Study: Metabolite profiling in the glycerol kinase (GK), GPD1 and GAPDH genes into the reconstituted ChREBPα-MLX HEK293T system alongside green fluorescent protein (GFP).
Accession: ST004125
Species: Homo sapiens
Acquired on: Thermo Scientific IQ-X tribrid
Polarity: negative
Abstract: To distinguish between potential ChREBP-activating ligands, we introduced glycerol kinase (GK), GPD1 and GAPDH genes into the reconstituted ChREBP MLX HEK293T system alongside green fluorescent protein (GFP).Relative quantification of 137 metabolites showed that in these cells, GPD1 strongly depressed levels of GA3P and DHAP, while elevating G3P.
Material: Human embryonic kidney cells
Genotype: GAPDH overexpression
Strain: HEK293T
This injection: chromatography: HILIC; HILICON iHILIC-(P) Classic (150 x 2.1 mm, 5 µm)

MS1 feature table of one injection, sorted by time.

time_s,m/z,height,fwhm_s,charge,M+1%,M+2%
580,271.057,3.9e4,8,-,-,-
580,289.068,3.2e4,9,1,14,-
580,321.055,2.3e4,9,2,28,-
580,603.955,2.1e4,9,-,-,-
580,523.989,1.1e4,8,-,-,-
582,387.035,6.3e4,11,1,12,-
582,499.978,4.1e4,8,-,-,-
582,118.942,3.5e4,11,-,-,-
582,686.042,2.5e4,6,-,-,-
584,293.534,3.9e4,8,2,18,-
584,252.915,2.3e4,11,-,-,-
584,134.895,2.3e4,14,-,-,-
584,196.885,2.0e4,9,-,-,-
584,243.018,1.6e4,6,-,-,-
585,116.928,2.3e4,9,-,-,-
585,254.991,1.3e4,8,-,-,-
587,275.088,1.6e5,8,1,12,-
587,380.015,1.1e4,8,-,-,-
588,129.024,5.9e4,9,-,-,-
588,173.016,5.6e4,9,-,-,-
588,243.062,3.5e4,9,1,11,-
588,85.032,2.5e4,9,-,-,-
588,129.015,2.0e4,8,-,-,-
588,124.007,1.3e4,15,-,-,-
588,94.984,1.2e4,17,-,-,-
588,118.951,1.2e4,6,-,-,-
590,106.944,1.5e4,11,-,-,-
590,299.029,1.2e4,8,-,-,-
591,633.125,6.4e4,8,1,22,-
591,173.000,3.9e4,9,-,-,-
591,132.030,2.9e4,8,-,-,-
591,353.004,1.7e4,8,-,-,-
591,173.020,1.6e4,11,-,-,-
591,123.025,1.3e4,8,-,-,-
591,130.033,1.2e4,8,-,-,-
591,129.027,1.1e4,8,-,-,-
593,166.975,1.0e5,8,-,-,-
593,649.100,8.1e4,9,1,25,21
593,306.067,6.6e4,8,2,28,-
593,245.007,1.8e4,8,-,-,-
593,272.089,1.7e4,8,-,-,-
593,304.061,1.3e4,8,-,-,-
595,90.028,7.8e4,11,-,-,-
596,191.011,9.0e4,12,-,-,-
598,744.083,1.5e5,9,1,23,7
598,371.538,1.5e5,9,2,25,-
599,230.999,9.4e4,9,1,12,14
599,217.016,8.7e4,9,1,9,-
599,405.016,7.4e4,6,1,24,-
599,293.997,6.7e4,14,-,-,-
599,168.999,5.5e4,8,1,9,-
599,228.975,5.0e4,11,1,8,-
599,114.996,3.8e4,8,-,-,-
599,95.006,3.7e4,9,-,-,-
599,126.989,3.7e4,8,-,-,-
599,74.994,3.4e4,8,-,-,-
599,154.998,2.8e4,9,-,-,-
599,597.042,2.4e4,6,-,-,-
599,216.020,2.3e4,9,-,-,-
599,421.002,2.1e4,8,-,-,-
599,273.010,1.6e4,8,-,-,-
599,391.032,1.5e4,5,-,-,-
599,246.977,1.4e4,6,-,-,-
599,255.995,1.4e4,8,-,-,-
599,191.720,1.3e4,9,-,-,-
599,167.991,1.2e4,8,-,-,-
599,237.984,1.2e4,8,-,-,-
599,190.323,1.2e4,9,-,-,-
601,111.013,5.6e4,9,-,-,-
601,191.033,5.0e4,14,-,-,-
601,465.982,4.3e4,8,-,-,-
601,372.970,3.8e4,12,1,19,-
601,243.472,2.7e4,8,-,-,-
601,111.015,1.7e4,12,-,-,-
601,96.977,1.7e4,30,-,-,-
601,191.041,1.5e4,9,-,-,-
601,89.021,1.4e4,20,-,-,-
601,336.016,1.2e4,9,-,-,-
602,275.017,1.5e5,8,1,6,-
602,137.005,1.3e4,8,-,-,-
604,273.002,2.6e4,8,-,-,-
605,535.084,1.6e5,6,2,37,-
605,356.387,2.7e4,8,3,36,-
608,290.967,6.2e4,8,-,-,-
608,526.912,1.5e4,9,-,-,-
608,89.021,1.5e4,8,-,-,-
608,144.980,1.2e4,6,-,-,-
610,402.995,1.7e5,9,1,10,3
610,111.020,1.2e5,9,1,4,-
610,273.465,9.7e4,9,2,18,-
610,252.961,9.0e4,9,-,-,-
610,520.916,4.9e4,11,1,13,10
610,301.531,4.4e4,8,-,-,-
610,564.951,4.3e4,9,1,24,16
610,392.903,4.0e4,8,1,14,13
610,547.936,4.0e4,9,1,23,18
610,90.971,3.5e4,11,-,-,-
610,505.432,3.3e4,6,1,25,-
610,554.500,2.4e4,8,2,61,-
610,542.886,2.3e4,11,1,29,26
610,473.474,2.1e4,6,-,-,-
610,735.930,1.9e4,6,-,-,-
610,512.923,1.8e4,9,2,31,-
610,267.936,1.7e4,11,-,-,-
610,281.972,1.7e4,8,-,-,-
610,240.977,1.7e4,8,-,-,-
610,602.907,1.6e4,13,1,34,-
610,746.916,1.5e4,6,-,-,-
610,542.929,1.4e4,8,-,-,-
610,274.464,1.3e4,8,2,39,-
610,269.950,1.2e4,9,-,-,-
610,253.463,1.2e4,6,-,-,-
613,175.025,4.5e4,9,-,-,-
613,536.880,2.5e4,13,-,-,-
613,262.057,1.8e4,9,-,-,-
613,157.014,1.3e4,8,-,-,-
615,205.035,8.4e4,8,-,-,-
615,89.026,5.5e4,8,-,-,-
615,96.977,2.3e4,6,-,-,-
615,94.982,1.4e4,31,-,-,-
615,323.028,1.3e4,17,-,-,-
618,126.031,3.8e4,16,-,-,-
618,106.944,2.1e4,11,-,-,-
618,773.197,1.3e4,8,-,-,-
618,74.994,1.2e4,8,-,-,-
619,116.960,1.4e5,34,-,-,-
619,303.458,2.9e4,9,2,27,-
619,96.977,2.3e4,11,-,-,-
619,607.924,2.2e4,8,1,26,-
619,585.954,2.1e4,9,-,-,-
621,89.021,2.2e4,11,-,-,-
621,194.906,1.9e4,8,-,-,-
623,161.009,1.1e5,8,-,-,-
623,73.029,4.2e4,9,-,-,-
623,134.895,2.8e4,8,-,-,-
623,131.035,2.7e4,19,-,-,-
623,99.009,2.5e4,13,-,-,-
624,189.004,1.4e4,13,-,-,-
626,129.019,9.6e4,17,-,-,-
626,376.944,7.0e4,17,1,7,5
626,716.940,4.1e4,11,1,15,12
626,391.032,1.8e4,6,-,-,-
626,338.005,1.6e4,16,-,-,-
626,128.038,1.1e4,6,-,-,-
627,678.984,1.8e5,8,1,15,6
627,154.999,8.3e4,9,1,7,-
627,304.078,6.8e4,9,1,11,-
627,169.492,3.9e4,8,2,34,-
627,286.068,2.8e4,8,-,-,-
627,700.963,2.1e4,9,-,-,-
627,84.747,1.8e4,11,-,-,-
627,84.748,1.5e4,9,-,-,-
627,644.074,1.3e4,6,-,-,-
627,241.012,1.2e4,14,-,-,-
629,421.468,4.1e4,8,2,27,-
629,360.971,4.1e4,17,-,-,-
629,259.022,3.5e4,9,-,-,-
629,821.972,3.4e4,8,-,-,-
629,339.008,2.9e4,8,-,-,-
629,339.013,2.8e4,11,-,-,-
629,843.943,2.1e4,8,-,-,-
629,138.980,1.4e4,9,-,-,-
629,360.958,1.3e4,9,-,-,-
630,503.946,1.4e5,8,1,23,16
630,272.973,6.8e4,8,2,26,-
630,402.011,4.5e4,9,1,7,-
630,252.469,4.2e4,8,-,-,-
630,398.955,2.2e4,16,-,-,-
630,519.932,2.1e4,9,-,-,-
630,281.480,2.1e4,8,-,-,-
630,546.952,1.9e4,9,-,-,-
630,521.957,1.7e4,9,-,-,-
630,492.961,1.6e4,6,2,40,-
630,110.036,1.5e4,13,-,-,-
630,264.975,1.3e4,9,-,-,-
632,247.964,2.1e4,6,-,-,-
632,264.952,2.0e4,9,-,-,-
632,149.987,2.0e4,6,-,-,-
633,126.056,1.7e5,11,1,6,-
633,170.046,4.4e4,11,-,-,-
633,230.013,4.2e4,9,1,9,-
633,160.044,3.1e4,11,-,-,-
635,82.066,6.5e4,9,-,-,-
635,100.040,4.4e4,275,-,-,-
637,210.540,1.8e4,10,-,-,-
638,422.087,1.7e5,8,1,18,3
638,116.960,1.4e5,19,-,-,-
638,183.996,4.6e4,8,-,-,-
638,94.982,2.1e4,5,-,-,-
638,111.011,1.7e4,10,-,-,-
640,101.024,1.2e5,22,-,-,-
640,147.030,1.0e5,11,1,5,-
640,294.993,6.1e4,25,-,-,-
640,96.977,2.3e4,14,-,-,-
640,406.955,1.6e4,10,-,-,-
640,230.530,1.2e4,6,-,-,-
641,89.021,2.3e4,10,-,-,-
643,129.019,1.4e5,10,-,-,-
643,143.035,3.0e4,251,-,-,-
645,177.004,1.3e4,10,-,-,-
